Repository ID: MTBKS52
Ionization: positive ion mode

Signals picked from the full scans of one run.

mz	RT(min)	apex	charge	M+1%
101.011	14.87	1.5e1	-	-
125.969	14.87	1.3e1	-	-
584.588	14.87	1.1e1	-	-
498.510	14.88	1.8e1	-	-
686.493	14.88	1.6e1	-	-
470.478	14.88	1.5e1	-	-
597.624	14.88	1.3e1	-	-
549.506	14.88	1.2e1	-	-
589.555	14.88	1.2e1	-	-
554.554	14.89	1.8e1	-	-
466.436	14.89	1.8e1	-	-
641.115	14.89	1.7e1	-	-
527.239	14.89	1.4e1	-	-
283.286	14.89	1.1e1	-	-
634.616	14.90	2.3e1	-	-
562.527	14.90	2.2e1	-	-
453.783	14.90	2.2e1	-	-
602.578	14.90	2.0e1	-	-
484.487	14.90	1.7e1	-	-
604.589	14.90	1.7e1	-	-
582.596	14.91	2.4e1	-	-
619.596	14.91	1.3e1	-	-
524.510	14.92	2.2e1	-	-
596.620	14.92	2.0e1	-	-
506.468	14.92	1.8e1	-	-
674.654	14.92	1.8e1	-	-
676.679	14.92	1.8e1	-	-
186.980	14.93	5.4e1	-	-
526.529	14.93	2.3e1	-	-
546.506	14.93	2.2e1	-	-
540.545	14.93	2.0e1	-	-
623.633	14.93	1.5e1	-	-
618.591	14.93	2.6e1	-	-
482.466	14.93	2.3e1	-	-
241.889	14.93	1.9e1	-	-
527.233	14.93	1.9e1	-	-
568.591	14.93	1.9e1	-	-
630.589	14.93	1.9e1	-	-
610.629	14.93	1.9e1	-	-
504.457	14.93	1.4e1	-	-
158.966	14.93	1.2e1	-	-
560.527	14.94	2.0e1	-	-
256.919	14.94	2.0e1	-	-
662.664	14.94	1.9e1	-	-
691.462	14.94	1.6e1	-	-
628.564	14.94	1.2e1	-	-
102.127	14.94	1.2e1	-	-
639.130	14.95	2.1e1	-	-
291.893	14.95	1.5e1	-	-
605.586	14.95	1.5e1	-	-
534.499	14.96	2.7e1	-	-
620.618	14.96	2.1e1	-	-
100.956	14.96	2.0e1	-	-
506.261	14.97	5.1e1	-	-
635.638	14.97	1.5e1	-	-
685.139	14.97	1.2e1	-	-
286.910	14.98	2.3e1	-	-
524.511	14.98	2.2e1	-	-
616.594	14.98	1.8e1	-	-
649.649	14.98	1.4e1	-	-
113.969	14.98	1.3e1	-	-
114.012	14.98	2.0e1	-	-
641.115	14.98	1.9e1	-	-
470.469	14.98	1.7e1	-	-
167.988	14.98	1.5e1	-	-
567.559	14.98	1.4e1	-	-
568.580	14.99	2.7e1	-	-
542.203	14.99	1.8e1	-	-
537.519	14.99	1.6e1	-	-
519.471	14.99	1.2e1	-	-
496.481	15.00	2.9e1	-	-
547.509	15.00	2.2e1	-	-
113.965	15.00	1.7e1	-	-
556.577	15.00	1.5e1	-	-
271.099	15.00	1.4e1	-	-
572.505	15.00	1.3e1	-	-
223.989	15.01	2.9e1	-	-
270.096	15.01	2.5e1	-	-
466.269	15.01	2.4e1	-	-
523.514	15.01	2.0e1	-	-
647.428	15.01	1.7e1	-	-
678.691	15.01	1.4e1	-	-
927.245	15.01	1.3e1	-	-
591.565	15.01	1.3e1	-	-
102.128	15.02	1.9e1	-	-
565.551	15.02	1.9e1	-	-
674.659	15.02	1.9e1	-	-
624.647	15.02	1.8e1	1	44
103.958	15.02	1.2e1	-	-
539.195	15.03	5.6e1	-	-
606.599	15.03	2.8e1	-	-
512.517	15.03	2.1e1	-	-
485.292	15.03	1.8e1	-	-
158.987	15.03	1.3e1	-	-
142.991	15.04	4.6e1	-	-
556.565	15.04	1.9e1	-	-
313.906	15.04	1.5e1	-	-
649.661	15.04	1.3e1	-	-
186.982	15.04	5.5e1	-	-
578.556	15.04	3.0e1	-	-
603.411	15.04	2.8e1	-	-
520.494	15.04	2.8e1	-	-
644.612	15.04	2.5e1	-	-
607.600	15.04	2.0e1	-	-
540.546	15.04	1.8e1	-	-
663.644	15.04	1.6e1	-	-
182.199	15.04	1.2e1	-	-
569.570	15.04	1.1e1	-	-
284.915	15.05	4.5e1	-	-
603.399	15.05	3.1e1	-	-
138.982	15.05	2.6e1	-	-
632.606	15.05	2.4e1	-	-
532.485	15.05	2.4e1	1	42
527.231	15.05	2.2e1	-	-
588.537	15.05	2.2e1	-	-
498.499	15.05	2.0e1	-	-
525.520	15.05	1.7e1	-	-
679.420	15.05	1.2e1	-	-
536.516	15.06	3.4e1	-	-
564.544	15.06	3.3e1	-	-
110.018	15.06	2.1e1	-	-
652.668	15.06	1.8e1	-	-
927.252	15.06	1.6e1	-	-
541.193	15.07	5.7e1	-	-
156.992	15.07	2.6e1	-	-
602.558	15.07	2.5e1	-	-
113.514	15.07	2.0e1	-	-
647.623	15.07	1.4e1	-	-
578.189	15.07	1.1e1	-	-
550.537	15.08	3.7e1	-	-
590.558	15.08	3.1e1	-	-
576.553	15.08	2.9e1	-	-
650.653	15.08	2.2e1	-	-
622.626	15.09	3.4e1	-	-
578.571	15.09	3.1e1	-	-
735.477	15.09	2.9e1	-	-
628.576	15.09	1.9e1	-	-
567.571	15.09	1.8e1	-	-
187.986	15.09	1.6e1	-	-
605.570	15.09	1.5e1	-	-
658.615	15.09	1.5e1	-	-
207.018	15.09	1.3e1	-	-
730.525	15.09	1.2e1	-	-
508.485	15.09	3.4e1	-	-
676.677	15.09	1.9e1	-	-
101.964	15.09	1.5e1	-	-
608.611	15.10	4.3e1	-	-
117.963	15.10	4.1e1	-	-
594.598	15.10	3.2e1	-	-
735.463	15.10	3.1e1	-	-
548.515	15.10	3.1e1	1	39
624.631	15.10	2.6e1	-	-
526.538	15.10	2.6e1	-	-
581.588	15.10	2.0e1	-	-
556.585	15.10	1.6e1	-	-
702.683	15.10	1.3e1	-	-
165.993	15.11	5.7e1	-	-
592.577	15.11	3.4e1	-	-
666.683	15.11	2.1e1	-	-
147.950	15.11	1.2e1	-	-
648.638	15.12	3.5e1	-	-
553.543	15.12	2.7e1	-	-
641.124	15.12	1.2e1	-	-
599.423	15.12	1.1e1	-	-
245.885	15.13	4.8e1	-	-
552.542	15.13	2.8e1	-	-
712.669	15.13	1.8e1	-	-
229.140	15.13	1.2e1	-	-
568.579	15.14	3.0e1	-	-
631.601	15.14	1.7e1	-	-
605.585	15.14	1.3e1	-	-
102.506	15.14	1.1e1	-	-
215.890	15.14	1.1e1	-	-
537.513	15.15	2.2e1	-	-
624.641	15.15	2.2e1	-	-
927.226	15.15	1.4e1	-	-
715.202	15.15	1.4e1	-	-
157.085	15.15	1.1e1	-	-
580.584	15.15	3.7e1	-	-
630.583	15.15	2.0e1	-	-
625.642	15.15	1.5e1	-	-
566.571	15.16	3.9e1	-	-
548.522	15.16	3.7e1	-	-
100.959	15.16	2.9e1	-	-
510.398	15.16	2.6e1	-	-
467.273	15.16	2.2e1	-	-
644.611	15.16	2.1e1	-	-
167.990	15.16	2.0e1	-	-
535.492	15.16	1.8e1	-	-
273.163	15.16	1.7e1	-	-
597.612	15.16	1.6e1	-	-
581.570	15.16	1.6e1	-	-
485.286	15.16	1.3e1	-	-
451.789	15.16	1.2e1	-	-
519.487	15.16	1.2e1	-	-
538.531	15.17	4.4e1	-	-
559.376	15.17	3.3e1	-	-
554.569	15.17	2.7e1	-	-
156.990	15.17	2.4e1	-	-
611.619	15.17	1.4e1	-	-
